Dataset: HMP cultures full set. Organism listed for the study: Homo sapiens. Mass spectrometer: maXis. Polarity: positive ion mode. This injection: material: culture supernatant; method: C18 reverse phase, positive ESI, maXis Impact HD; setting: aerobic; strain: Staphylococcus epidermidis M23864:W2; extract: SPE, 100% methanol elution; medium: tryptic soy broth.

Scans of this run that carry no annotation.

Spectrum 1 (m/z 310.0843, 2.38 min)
84.0503 12 / 104.0190 89 / 105.0197 3 / 106.0148 4 / 116.0335 3 / 120.0430 14 / 129.0621 10 / 130.0463 12
147.0692 16 / 199.0602 3 / 201.0512 2 / 217.0736 19 / 218.0785 2 / 226.0925 9 / 227.0837 2 / 229.0370 2
244.0992 100 / 245.0639 10 / 245.0842 14 / 246.1052 2 / 286.0884 8 / 300.0882 3 / 310.0840 3

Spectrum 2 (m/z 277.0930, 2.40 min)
84.0138 63 / 84.0482 8 / 85.0162 5 / 86.0648 85 / 87.0676 8 / 98.0271 6 / 101.0346 10 / 115.0477 12
118.0478 10 / 129.0598 9 / 130.0091 62 / 136.0342 6 / 147.0314 30 / 151.0731 6 / 155.1069 7 / 169.0814 19
183.0972 46 / 190.0833 15 / 194.0860 5 / 197.0703 16 / 197.1081 8 / 211.0811 100 / 212.0883 15 / 215.0727 7
227.0360 30 / 244.0574 52 / 245.0604 12 / 246.0655 7

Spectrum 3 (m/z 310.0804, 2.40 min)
84.0139 8 / 84.0508 24 / 86.0642 7 / 101.0735 5 / 104.0174 100 / 106.0140 7 / 116.0303 5 / 120.0412 18
129.0608 13 / 130.0079 9 / 130.0444 12 / 130.0654 3 / 147.0676 19 / 181.0433 3 / 185.0727 3 / 201.0560 3
211.0781 3 / 217.0698 19 / 226.0925 6 / 227.0769 4 / 244.0962 86 / 245.0799 15 / 245.0950 14 / 246.1021 4
251.0504 4 / 260.1264 3 / 279.0364 7 / 286.0859 10

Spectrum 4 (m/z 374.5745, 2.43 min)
84.0116 12 / 84.0480 10 / 94.0296 3 / 102.0169 10 / 104.0148 14 / 120.0385 12 / 122.0172 7 / 129.0578 10
130.0416 10 / 140.0231 5 / 147.0638 19 / 167.0270 73 / 168.0299 7 / 185.0327 36 / 186.0356 4 / 188.0144 2
215.0159 13 / 217.0647 19 / 218.0692 2 / 226.0838 9 / 233.0233 37 / 234.0244 4 / 243.0043 5 / 244.0898 100
245.0709 10 / 245.0867 10 / 261.0086 3 / 340.0290 4

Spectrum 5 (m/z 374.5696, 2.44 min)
84.0102 7 / 84.0459 6 / 102.0160 9 / 104.0135 8 / 120.0365 7 / 122.0152 3 / 129.0556 5 / 130.0392 6
140.0211 2 / 147.0615 12 / 167.0249 63 / 168.0264 5 / 185.0303 34 / 186.0326 2 / 215.0144 11 / 217.0628 17
226.0813 7 / 233.0197 45 / 234.0239 4 / 243.0012 4 / 244.0863 100 / 245.0701 13 / 261.0063 4 / 340.0247 4

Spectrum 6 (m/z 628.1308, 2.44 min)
127.0412 5 / 141.0530 3 / 155.0275 10 / 159.0213 3 / 169.0386 3 / 186.0609 8 / 187.0089 3 / 197.0624 3
214.0477 4 / 243.0560 4 / 245.0326 2 / 256.0479 3 / 284.0326 12 / 397.0826 3 / 415.0867 100 / 416.0887 19
497.0759 2 / 628.1306 9

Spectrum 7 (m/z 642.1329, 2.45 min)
86.0604 4 / 115.0425 9 / 118.0422 4 / 143.0663 5 / 167.0235 2 / 183.0479 2 / 195.0077 2 / 198.0551 11
212.0307 5 / 226.0419 25 / 227.0421 2 / 229.0397 5 / 230.0374 4 / 240.9994 2 / 258.0217 3 / 268.0739 3
355.0421 11 / 357.0565 6 / 396.0930 3 / 455.0656 4 / 472.0839 100 / 473.0859 24 / 474.0882 4 / 525.0914 10
526.0934 4 / 624.1264 2 / 640.1540 6 / 642.1316 16

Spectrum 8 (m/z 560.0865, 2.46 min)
86.0606 33 / 120.0351 25 / 130.0031 9 / 141.0509 22 / 142.0554 5 / 147.0223 9 / 169.0374 28 / 201.0547 4
203.0356 5 / 213.0856 6 / 217.0071 4 / 217.0494 12 / 229.0402 4 / 229.0756 13 / 243.0532 5 / 244.0467 57
245.0312 100 / 246.0326 10 / 316.0608 19 / 356.1020 6 / 357.0963 5 / 360.0729 4 / 392.0505 19 / 393.0526 6
489.0720 9 / 557.1298 4 / 558.1255 4 / 560.0864 77

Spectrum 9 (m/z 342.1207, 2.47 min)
86.0598 14 / 183.0834 10 / 211.0705 13 / 229.0743 100 / 230.0768 10 / 342.1203 27

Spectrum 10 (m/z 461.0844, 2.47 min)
104.0110 2 / 157.0390 12 / 205.0276 15 / 229.0739 100 / 230.0768 11 / 233.0135 5

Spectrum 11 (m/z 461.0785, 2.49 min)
86.0581 3 / 101.0293 2 / 104.0100 3 / 110.0256 2 / 157.0375 12 / 205.0254 14 / 229.0711 100 / 230.0730 11
233.0117 4

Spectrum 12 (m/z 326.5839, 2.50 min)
84.0052 8 / 86.0568 36 / 102.0105 3 / 115.0383 4 / 120.0312 4 / 128.0539 16 / 129.9970 15 / 143.0596 3
147.0179 23 / 147.9997 3 / 169.0672 31 / 183.0780 4 / 185.0934 42 / 186.0959 4 / 191.0736 5 / 195.0379 3
197.0534 24 / 211.0644 3 / 213.0416 5 / 213.0789 20 / 214.0824 2 / 215.0568 3 / 217.0506 6 / 227.0183 12
244.0371 100 / 245.0379 16 / 268.0632 2 / 310.0975 15

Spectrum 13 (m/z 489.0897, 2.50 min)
86.0570 19 / 98.0168 5 / 116.0219 29 / 118.9994 3 / 126.0031 3 / 136.0204 59 / 137.0239 5 / 183.0781 25
184.0830 3 / 211.0636 59 / 212.0677 7 / 215.0573 8 / 229.0303 4 / 229.0686 7 / 233.0411 25 / 234.0406 6
243.0423 6 / 247.0183 3 / 261.0254 30 / 262.0258 3 / 263.0404 23 / 279.0298 41 / 280.0336 6 / 374.0687 52
375.0702 9 / 376.0469 37 / 377.0499 7 / 489.0887 100

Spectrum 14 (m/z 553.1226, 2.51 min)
86.0558 6 / 87.0145 4 / 125.0181 5 / 167.0143 7 / 183.0762 7 / 184.0352 6 / 194.9988 5 / 211.0609 8
212.0201 15 / 213.0228 2 / 229.0650 38 / 230.0250 1 / 230.0661 4 / 239.0460 7 / 264.0326 2 / 267.0305 3
308.0421 3 / 309.0263 11 / 310.0289 2 / 325.0624 18 / 326.0492 5 / 343.0654 9 / 344.0695 1 / 422.0787 2
440.0818 16 / 441.0862 4 / 536.1047 4 / 553.1229 100

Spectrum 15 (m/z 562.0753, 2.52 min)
104.0066 12 / 130.0316 10 / 141.0080 3 / 157.0335 2 / 175.0376 7 / 185.0185 10 / 203.0221 7 / 229.0651 100
230.0675 11 / 316.0114 8 / 360.0574 14 / 361.0601 2 / 562.0751 4

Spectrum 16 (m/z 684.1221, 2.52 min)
86.0550 13 / 133.0036 2 / 213.0005 4 / 215.0516 22 / 216.0552 2 / 230.0207 100 / 231.0233 13 / 243.0362 36
244.0382 4 / 329.0509 9 / 342.0664 2 / 356.0769 33 / 357.0792 6 / 427.1226 8 / 428.1248 2 / 455.1063 34
456.1085 8 / 684.1218 21

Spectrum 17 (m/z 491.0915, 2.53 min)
120.0276 4 / 136.0168 25 / 199.0260 2 / 217.0450 2 / 227.0107 2 / 229.0621 100 / 230.0647 10 / 235.0494 10
245.0289 2 / 263.0324 4 / 344.0453 7

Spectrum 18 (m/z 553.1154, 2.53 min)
86.0542 10 / 87.0133 5 / 125.0160 5 / 139.0267 2 / 167.0125 9 / 183.0733 9 / 184.0320 7 / 194.9951 4
211.0583 8 / 212.0152 19 / 229.0623 42 / 230.0214 2 / 230.0641 3 / 239.0452 6 / 244.0317 6 / 245.0163 4
267.0290 3 / 308.0359 2 / 309.0212 11 / 310.0252 3 / 325.0573 20 / 326.0468 5 / 343.0621 11 / 344.0526 3
440.0756 18 / 441.0795 4 / 536.0980 3 / 553.1143 100

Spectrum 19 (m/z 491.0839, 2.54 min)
86.0535 3 / 120.0260 13 / 136.0148 20 / 137.0183 2 / 183.0345 4 / 199.0237 7 / 217.0417 8 / 227.0072 6
229.0265 7 / 229.0594 100 / 230.0612 10 / 235.0461 12 / 245.0260 11 / 247.0283 3 / 263.0302 7 / 344.0408 25
345.0447 3 / 374.0183 7

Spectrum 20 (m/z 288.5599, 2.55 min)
81.0032 4 / 83.0205 3 / 86.0540 36 / 91.0072 2 / 93.0007 2 / 95.0151 3 / 107.0125 2 / 110.0205 100
116.0171 61 / 117.0196 5 / 120.0260 3 / 123.0000 3 / 130.9882 2 / 138.0054 5 / 155.0172 2 / 161.0409 13
178.0568 25 / 181.0335 3 / 183.0751 5 / 200.0220 4 / 219.0208 2 / 223.0620 33 / 224.0614 5 / 228.0056 3
251.0456 45 / 252.0491 9

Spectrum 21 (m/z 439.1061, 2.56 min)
86.0529 18 / 98.0123 8 / 125.9961 9 / 183.0690 30 / 184.0711 3 / 195.0279 2 / 211.0527 60 / 212.0549 6
229.0562 65 / 230.0584 7 / 326.0694 100 / 327.0728 15 / 439.1058 33

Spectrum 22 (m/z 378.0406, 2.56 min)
86.0525 100 / 114.9981 8 / 115.0326 15 / 116.0153 17 / 120.0252 17 / 156.9893 20 / 167.0065 19 / 173.0540 12
174.9929 11 / 183.0689 34 / 184.0254 14 / 194.9910 16 / 201.0347 12 / 202.9799 19 / 211.0521 27 / 212.0109 71
213.0109 14 / 215.0464 11 / 229.0555 58 / 230.0155 14 / 233.0648 9 / 244.0250 12 / 263.0269 11 / 265.0382 13
290.0194 11 / 309.0134 13 / 316.0194 11 / 376.0635 15

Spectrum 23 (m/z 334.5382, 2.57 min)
86.0516 34 / 87.0099 3 / 87.9932 4 / 96.0323 3 / 120.0225 4 / 121.9982 3 / 125.0106 13 / 139.0205 3
141.0377 11 / 149.9867 3 / 156.0298 16 / 166.0107 3 / 167.0053 18 / 183.0300 4 / 183.0676 7 / 184.0246 13
194.9908 11 / 201.0331 100 / 202.0360 10 / 212.0083 52 / 213.0092 6 / 229.0158 8 / 229.0534 46 / 230.0570 4
239.0335 6 / 263.0245 3 / 309.0116 6 / 326.0270 6

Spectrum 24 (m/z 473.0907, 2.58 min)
84.0007 2 / 86.0516 73 / 87.0542 5 / 102.0036 6 / 118.0286 4 / 197.0374 3 / 215.0432 31 / 216.0442 2
229.0521 8 / 231.0678 68 / 232.0711 7 / 243.0262 100 / 244.0276 8 / 342.0530 3 / 356.0631 20 / 357.0640 2
360.0572 5 / 473.0903 7

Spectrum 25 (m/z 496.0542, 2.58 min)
86.0507 3 / 140.9972 2 / 168.9833 2 / 182.9914 6 / 183.0641 25 / 184.0662 3 / 211.0472 3 / 215.0407 13
238.0100 2 / 265.9927 38 / 266.9956 4 / 328.0761 11 / 351.0451 100 / 352.0476 18 / 379.0270 25 / 380.0304 5
450.0699 5 / 478.0522 4 / 496.0554 5

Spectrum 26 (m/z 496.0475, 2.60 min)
86.0494 7 / 120.0197 5 / 127.0249 3 / 143.0470 3 / 155.0052 5 / 168.9782 4 / 171.0293 4 / 182.9893 4
183.0620 26 / 184.0638 4 / 211.0457 5 / 215.0381 26 / 216.0411 3 / 229.0479 13 / 238.0059 4 / 264.0201 2
265.9896 34 / 266.9913 3 / 326.0571 3 / 328.0727 13 / 329.0752 2 / 351.0397 100 / 352.0443 17 / 379.0222 25
380.0262 7 / 450.0654 4 / 478.0494 3 / 496.0482 4

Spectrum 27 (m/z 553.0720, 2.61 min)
86.0483 5 / 125.9901 2 / 141.0303 3 / 155.0402 4 / 183.0221 3 / 200.0412 13 / 228.0239 6 / 229.0439 35
230.0468 4 / 263.0126 4 / 325.0320 5 / 326.0523 100 / 327.0549 16 / 360.0214 5 / 553.0709 3

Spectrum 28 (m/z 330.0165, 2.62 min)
83.9973 47 / 86.0481 9 / 101.9995 49 / 118.0245 82 / 120.0176 77 / 121.0209 8 / 123.0278 7 / 128.0409 7
129.9858 7 / 139.0149 8 / 141.0316 81 / 152.0163 14 / 169.0141 100 / 183.0247 29 / 193.0190 30 / 199.0127 16
217.0285 46 / 226.9913 23 / 229.0105 28 / 245.0073 31 / 266.0230 15 / 270.0277 17 / 288.0325 8 / 298.0117 56
299.0107 10 / 316.0153 40 / 317.0204 7 / 326.0115 7

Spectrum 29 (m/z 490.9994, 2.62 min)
86.0479 3 / 103.9970 39 / 116.0097 30 / 120.0182 54 / 121.0213 6 / 125.0058 2 / 136.0031 4 / 173.0260 4
181.0084 10 / 201.0079 16 / 217.0288 21 / 218.0278 3 / 228.9900 34 / 229.0448 10 / 229.9928 3 / 245.0097 22
246.0115 2 / 263.0128 40 / 264.0153 6 / 328.0093 3 / 357.9897 5 / 360.0194 29 / 361.0246 4 / 375.9908 80
376.9934 15 / 377.9905 5 / 393.9900 3 / 490.9993 100

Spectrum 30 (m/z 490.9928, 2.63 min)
86.0489 5 / 103.9953 38 / 116.0078 30 / 120.0160 80 / 121.0193 5 / 136.0047 7 / 173.0234 3 / 181.0056 14
201.0054 24 / 211.0372 3 / 217.0261 27 / 218.0305 3 / 228.9867 45 / 229.0403 21 / 244.0097 5 / 245.0067 30
263.0096 57 / 264.0115 6 / 265.0235 5 / 328.0052 4 / 357.9826 5 / 360.0161 34 / 361.0206 6 / 375.9846 93
376.9899 16 / 377.9838 5 / 393.9860 3 / 490.9926 100
